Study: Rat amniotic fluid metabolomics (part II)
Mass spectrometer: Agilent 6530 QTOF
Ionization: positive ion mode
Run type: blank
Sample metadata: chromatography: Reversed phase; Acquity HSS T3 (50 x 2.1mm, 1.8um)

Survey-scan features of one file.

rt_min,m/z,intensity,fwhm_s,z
12.74,682.098,3.4e4,5,2
12.78,723.027,1.1e5,5,3
12.89,718.866,4.5e4,5,2
12.95,655.531,2.9e4,6,1
13.05,259.095,8.8e4,5,1
13.06,245.116,6.3e4,4,1
13.06,219.102,3.5e4,5,1
13.14,464.193,3.1e4,5,1
13.35,259.085,4.1e4,5,1
13.55,631.009,5.6e4,5,3
13.87,363.217,3.2e4,5,1
13.87,385.199,2.9e4,6,1
13.99,314.234,7.8e4,5,1
14.64,213.147,4.0e4,7,1
15.00,245.079,3.5e4,5,1
15.30,357.204,2.9e4,5,1
15.35,316.249,1.7e5,5,1
15.35,121.051,3.7e4,4,1
15.36,585.272,1.4e5,5,1
15.71,138.550,5.1e4,5,-
15.71,260.081,2.8e4,4,2
15.72,263.090,2.9e5,5,1
15.72,223.097,2.4e5,5,1
15.72,181.085,4.9e4,5,1
15.72,160.545,4.1e4,5,2
15.78,155.542,7.5e4,6,2
15.78,499.143,3.6e4,4,1
15.78,315.055,3.6e4,6,1
15.78,231.102,3.6e4,5,1
15.78,135.029,3.1e4,6,-
15.78,310.076,2.9e4,6,1
15.86,167.086,4.7e4,5,1
15.86,265.085,4.7e4,5,-
16.16,282.205,4.4e4,6,1
16.16,250.178,2.9e4,7,1
16.21,141.959,3.6e4,683,-
16.48,409.163,8.5e4,5,1
17.31,333.168,3.5e4,5,1
17.59,303.121,3.0e4,5,1
17.82,286.145,3.1e5,5,1
17.82,308.127,1.8e5,6,1
17.82,593.263,7.2e4,4,1
17.90,368.280,4.4e4,5,1
17.98,344.280,6.1e4,5,1
17.98,239.162,5.9e4,5,1
18.06,294.114,5.3e5,5,1
18.19,337.106,4.9e5,5,1
18.19,149.060,3.6e4,5,1
18.37,633.256,3.2e4,4,1
18.43,302.216,5.4e4,4,1
18.54,319.074,5.3e4,5,1
18.69,583.256,5.7e4,5,1
18.72,291.121,1.9e5,5,1
18.72,251.129,1.6e5,5,1
18.72,174.560,5.2e4,5,2
18.72,152.566,3.7e4,5,2
18.87,249.183,3.9e4,5,1
18.91,143.560,6.5e4,5,-
18.91,286.112,4.1e4,5,1
18.91,291.091,2.9e4,4,1
18.97,466.317,3.8e4,5,1
18.97,252.636,3.2e4,5,2
19.02,370.296,5.8e4,5,1
19.12,249.183,3.9e4,5,1
19.43,512.335,4.8e4,5,1
19.43,275.645,3.3e4,5,2
19.55,445.332,4.4e4,5,1
19.55,503.335,4.3e4,5,1
19.61,167.013,3.4e4,558,-
19.62,331.189,5.2e4,4,1
19.71,235.169,3.3e4,5,1
19.87,252.128,3.1e4,5,-
19.88,481.354,3.5e5,5,1
19.88,503.336,2.2e5,5,1
19.88,983.679,1.1e5,4,1
19.88,565.305,7.5e4,5,1
19.89,606.331,4.0e4,5,1
19.95,372.311,3.5e4,5,1
20.09,301.142,8.4e4,4,1
20.09,167.023,3.5e4,2,1
20.20,463.234,5.2e4,5,1
20.20,531.220,4.2e4,5,1
20.26,305.136,9.2e4,4,1
20.36,432.312,1.7e5,5,1
20.36,472.304,1.1e5,4,1
20.36,414.301,9.7e4,5,1
20.36,488.269,8.2e4,5,1
20.50,365.137,7.5e4,9,1
20.53,167.013,3.3e4,115,-
20.55,300.290,5.3e4,4,1
20.68,301.142,2.2e5,4,1
20.73,472.304,4.1e4,5,1
20.73,450.322,8.3e4,5,1
20.73,244.639,3.9e4,5,2
20.73,432.312,3.0e4,5,1
20.75,335.126,6.9e4,4,1
20.83,301.142,3.0e5,5,1
20.83,279.160,3.1e4,5,1
20.97,239.164,5.7e4,4,1
21.03,424.344,2.4e5,4,1
21.13,293.209,3.1e4,6,1
21.18,339.251,3.0e4,4,1
21.19,373.236,4.0e4,4,1
21.32,400.343,1.6e5,4,1
21.32,468.309,6.1e4,4,1
21.32,253.632,4.5e4,4,2
21.32,490.291,3.5e4,4,1
21.37,269.209,6.4e4,4,1
21.41,125.987,4.5e5,678,-
21.42,84.960,1.4e5,612,-
21.48,293.209,3.0e4,4,1
21.49,583.255,5.0e4,5,1
21.49,645.296,3.5e4,5,1
21.50,426.359,3.0e5,4,1
21.51,319.225,1.7e5,3,1
21.51,279.232,1.1e5,4,1
21.51,335.200,3.0e4,2,-
21.57,468.310,5.8e5,4,1
21.57,490.292,4.4e5,4,1
21.57,253.632,3.0e5,4,2
21.57,487.280,5.6e4,3,2
21.60,542.324,2.8e4,3,1
21.62,357.279,6.3e4,3,1
21.63,335.220,7.9e4,4,1
21.63,351.187,3.5e4,5,-
21.65,494.325,7.3e4,4,1
21.65,516.307,5.1e4,3,1
21.65,266.640,4.5e4,4,2
21.71,309.204,1.3e6,4,1
21.71,199.169,9.4e4,3,1
21.71,111.117,7.5e4,3,1
21.71,371.176,4.0e4,3,1
21.71,595.419,3.6e4,3,1
21.72,357.279,8.6e4,4,1
21.72,319.225,6.8e4,4,1
21.73,415.284,7.5e4,4,1
21.73,518.325,1.2e5,6,1
21.73,540.307,9.5e4,6,1
21.73,278.640,6.8e4,6,2
21.75,343.226,8.5e4,4,1
21.75,321.240,5.5e4,7,1
21.75,303.233,3.6e4,3,-
21.76,542.326,2.2e5,4,1
21.76,564.308,1.6e5,4,1
21.76,290.640,1.2e5,4,2
21.76,280.159,1.2e5,4,1
21.76,239.133,4.8e4,4,1
21.76,339.160,4.4e4,4,1
21.77,380.257,4.0e4,5,1
21.80,482.324,3.3e4,4,1
21.83,428.374,5.8e4,3,1
21.83,494.325,6.3e5,5,1
21.83,516.307,5.2e5,5,1
21.83,266.640,3.1e5,5,2
21.83,513.298,7.0e4,3,2
21.87,303.232,8.0e4,3,1
21.88,343.225,8.2e4,3,1
21.88,431.317,6.7e4,3,1
21.88,609.341,5.8e4,4,1
21.89,143.960,3.9e4,66,-
21.89,453.298,3.6e4,4,1
21.93,526.305,3.5e4,3,2
21.94,520.340,1.2e6,4,1
21.94,542.322,5.2e5,3,1
21.94,279.648,4.3e5,4,2
21.94,539.312,1.2e5,3,2
21.94,288.634,3.6e4,4,2
21.94,798.975,3.0e4,3,2
21.96,551.313,4.2e4,3,2
21.97,544.340,3.5e5,3,1
21.97,482.325,2.7e5,4,1
21.97,478.294,6.2e4,4,1
21.98,566.322,1.6e5,4,1
21.98,504.307,1.5e5,4,1
21.98,291.648,1.3e5,4,2
21.98,260.640,1.1e5,3,2
21.98,568.338,6.2e4,4,1
21.98,590.322,3.3e4,4,-
21.99,385.293,1.5e5,5,1
21.99,502.294,9.1e4,3,-
21.99,270.624,4.1e4,4,2
22.00,526.294,3.6e4,3,1
22.02,184.986,3.6e4,68,1
22.03,429.320,4.9e5,5,1
22.03,321.241,1.5e5,3,1
22.03,355.225,7.9e4,2,1
22.03,265.148,4.0e4,3,-
22.03,245.159,3.3e4,4,2
22.04,473.346,3.8e5,4,1
22.05,517.372,1.8e5,4,1
22.06,542.323,6.9e5,4,1
22.06,279.648,4.6e5,3,2
22.06,539.314,3.4e5,4,2
22.06,288.634,4.4e4,4,-
22.07,798.979,1.3e5,3,2
22.07,548.298,4.0e4,5,2
22.08,520.341,3.5e6,4,1
22.08,810.978,5.7e4,4,2
22.09,544.340,9.4e5,4,1
22.09,568.340,1.6e5,3,1
22.09,551.312,8.8e4,4,2
22.09,563.316,3.0e4,3,2
22.10,478.294,1.7e5,3,1
22.10,566.322,1.3e5,4,1
22.10,561.397,5.8e4,5,1
22.10,997.624,4.2e4,3,1
22.11,502.294,1.2e5,2,1
22.12,527.311,1.1e5,4,2
22.12,786.976,3.6e4,4,2
22.13,496.340,2.2e6,4,1
22.13,991.671,3.2e5,2,1
22.13,774.977,4.5e4,3,2
22.13,524.292,3.1e4,3,1
22.13,518.322,5.1e5,4,1
22.13,515.312,1.7e5,3,2
22.13,762.977,5.9e4,2,2
22.14,267.648,3.6e5,4,2
22.15,508.339,5.1e4,4,1
22.18,546.355,8.5e4,4,1
22.18,568.338,7.1e4,4,-
22.18,292.655,4.5e4,3,2
22.19,143.959,4.6e4,6,-
22.20,125.986,3.4e5,5,1
22.20,84.960,1.2e5,5,1
22.20,184.985,4.5e4,6,1
22.20,321.240,3.5e4,4,1
22.22,267.648,4.7e5,3,2
22.23,518.323,7.7e5,8,1
22.23,515.314,3.9e5,2,2
22.23,762.977,2.0e5,6,2
22.23,524.303,5.0e4,5,2
22.23,570.356,4.1e4,2,1
22.23,276.634,2.9e4,2,-
22.24,496.341,4.4e6,5,1
22.25,991.672,3.4e6,4,1
22.28,454.293,3.0e4,4,1
22.29,546.356,3.4e5,4,1
22.29,520.331,4.1e4,7,-
22.29,787.984,3.9e4,3,2
22.30,267.648,3.8e5,5,2
22.30,540.320,8.1e4,3,2
22.30,292.655,7.0e4,3,2
22.31,568.338,1.0e5,4,1
22.32,317.248,4.9e4,3,1
22.33,357.241,1.8e5,3,1
22.33,570.353,4.2e4,3,1
22.33,125.986,2.6e5,5,1
22.33,84.960,9.0e4,5,-
22.33,592.338,3.0e4,3,1
22.34,349.215,5.9e4,2,1
22.35,528.321,6.3e4,3,2
22.37,289.642,5.2e4,7,2
22.38,522.357,2.7e6,4,1
22.38,544.338,7.2e5,7,1
22.38,541.329,3.5e5,5,2
22.38,802.002,1.4e5,4,2
22.38,550.315,4.8e4,4,2
22.39,280.656,4.5e5,6,2
22.39,480.311,1.0e5,3,1
22.39,520.311,4.5e4,3,2
22.41,535.332,3.7e4,5,2
22.44,480.345,2.8e5,3,1
22.44,502.327,1.4e5,3,-
22.44,308.190,1.1e5,3,1
22.44,367.190,7.6e4,3,1
22.44,267.164,7.2e4,4,-
22.44,507.363,5.5e4,8,-
22.45,438.299,5.3e4,3,1
22.45,572.371,4.4e4,3,1
22.46,594.351,3.2e4,3,1
22.47,510.358,3.4e5,4,1
22.47,274.656,1.0e5,3,2
22.47,377.267,8.3e4,3,1
22.48,532.340,2.4e5,3,-
22.48,413.767,4.3e4,3,2
22.49,303.232,4.0e4,3,-
22.49,415.283,3.4e4,6,1
22.49,341.180,3.1e4,3,1
22.50,482.363,3.5e5,3,1
22.50,504.344,2.4e5,3,1
22.50,317.180,1.8e5,4,1
22.50,279.233,1.2e5,4,1
22.50,399.770,7.4e4,3,2
22.50,335.153,6.5e4,4,1
22.50,595.404,5.1e4,3,1
22.50,159.093,4.1e4,4,2
22.51,548.371,9.4e4,4,1
22.51,570.354,6.7e4,3,1
22.51,260.658,4.7e4,3,2
22.51,351.252,3.9e4,5,1
22.51,293.663,3.4e4,4,2
22.52,461.325,4.0e4,3,1
22.53,489.355,9.7e4,5,1
22.53,541.384,4.3e4,3,-
22.53,487.343,3.7e4,6,1
22.53,506.357,3.4e4,4,-
22.56,524.370,9.1e5,3,1
22.56,546.353,5.7e5,3,-
22.56,281.663,1.8e5,3,2
22.56,547.366,1.7e5,2,-
22.56,408.774,9.0e4,3,2
22.56,543.344,8.4e4,2,2
22.57,293.179,1.5e5,4,1
22.57,352.180,6.5e4,4,1
22.57,334.205,5.5e4,4,-
22.58,650.438,4.0e4,5,1
22.58,704.446,4.0e4,4,1
22.59,508.376,2.3e5,3,1
22.59,530.358,1.2e5,3,1
22.59,273.666,7.0e4,3,2
22.59,515.369,3.7e4,4,-
22.60,269.227,1.3e5,3,1
22.60,282.279,8.0e4,4,1
22.60,353.266,7.9e4,2,1
22.60,535.393,7.3e4,3,1
22.60,304.261,6.4e4,3,-
22.60,513.353,3.7e4,7,-
22.60,559.393,3.0e4,7,1
22.61,143.959,4.6e4,15,-
22.61,184.985,4.1e4,15,-
22.63,281.663,3.5e5,5,2
22.63,290.649,3.2e4,5,2
22.65,524.372,2.8e6,5,1
22.65,482.325,4.6e4,4,1
22.66,805.025,1.4e5,4,2
22.66,552.331,4.3e4,4,2
22.67,543.345,2.9e5,5,2
22.68,445.783,5.1e4,2,2
22.68,421.783,1.0e5,4,2
22.68,433.783,8.1e4,3,2
22.68,305.248,7.5e4,3,1
22.68,343.195,4.0e4,3,-
22.68,459.809,2.9e4,3,2
22.69,546.355,2.4e6,3,1
22.69,842.559,3.0e4,3,1
22.70,379.283,2.0e5,3,1
22.70,535.397,1.1e5,3,1
22.70,463.343,7.2e4,3,1
22.70,509.381,5.0e4,2,1
22.70,518.343,4.1e4,2,-
22.70,281.248,4.1e4,4,-
22.71,550.387,1.3e5,3,1
22.71,513.356,7.2e4,3,1
22.71,559.396,6.9e4,6,1
22.71,557.378,3.6e4,4,1
22.71,556.370,3.5e4,3,-
22.72,319.195,3.0e5,4,1
22.72,572.367,2.2e5,3,1
22.72,599.435,1.5e5,4,1
22.72,337.168,9.8e4,4,1
22.72,517.385,4.3e4,4,-
22.72,539.382,4.0e4,4,-
22.73,487.340,9.7e4,4,1
22.74,477.356,3.3e4,5,1
22.77,408.310,2.2e5,3,1
22.77,125.986,1.9e5,5,1
22.78,466.332,5.9e4,3,1
22.78,228.196,5.6e4,3,-
22.79,84.960,6.6e4,6,-
22.79,143.959,4.5e4,5,-
22.79,508.376,4.5e4,3,1
22.79,184.985,4.4e4,5,-
22.80,289.193,3.0e4,5,2
22.81,485.297,4.8e4,5,1
22.81,538.393,4.5e4,4,-
22.81,537.410,3.5e4,4,-
22.82,561.412,6.4e5,4,1
22.82,489.355,1.4e5,4,1
22.82,521.418,1.0e5,4,1
22.82,395.221,9.4e4,5,1
22.82,577.390,5.8e4,3,1
22.82,560.381,5.4e4,3,-
22.82,447.345,3.2e4,10,1
22.82,539.401,2.9e4,4,-
22.83,563.428,5.7e5,6,1
22.83,295.195,1.7e5,4,1
22.83,336.221,1.7e5,4,1
22.83,546.356,7.6e4,3,-
22.83,551.434,7.1e4,4,1
22.83,678.470,4.0e4,3,1
22.83,579.399,3.8e4,7,1
22.84,408.309,2.1e5,3,1
22.84,532.374,2.1e5,2,1
22.84,510.392,1.8e5,3,1
22.84,541.387,1.2e5,3,1
22.84,228.196,6.5e4,2,1
22.84,589.443,6.3e4,9,1
22.84,732.478,6.0e4,3,1
22.84,221.175,3.4e4,3,-
22.84,535.395,6.5e4,4,-
22.84,635.478,3.2e4,9,1
22.85,491.372,5.9e5,6,1
22.85,507.340,5.1e4,5,1
22.87,125.986,1.6e5,3,1
22.87,84.960,5.6e4,3,-
22.87,143.959,3.6e4,3,-
22.87,184.985,3.4e4,3,-
22.89,615.461,5.4e5,5,1
22.89,631.438,6.3e4,6,1
22.89,575.462,3.2e4,3,1
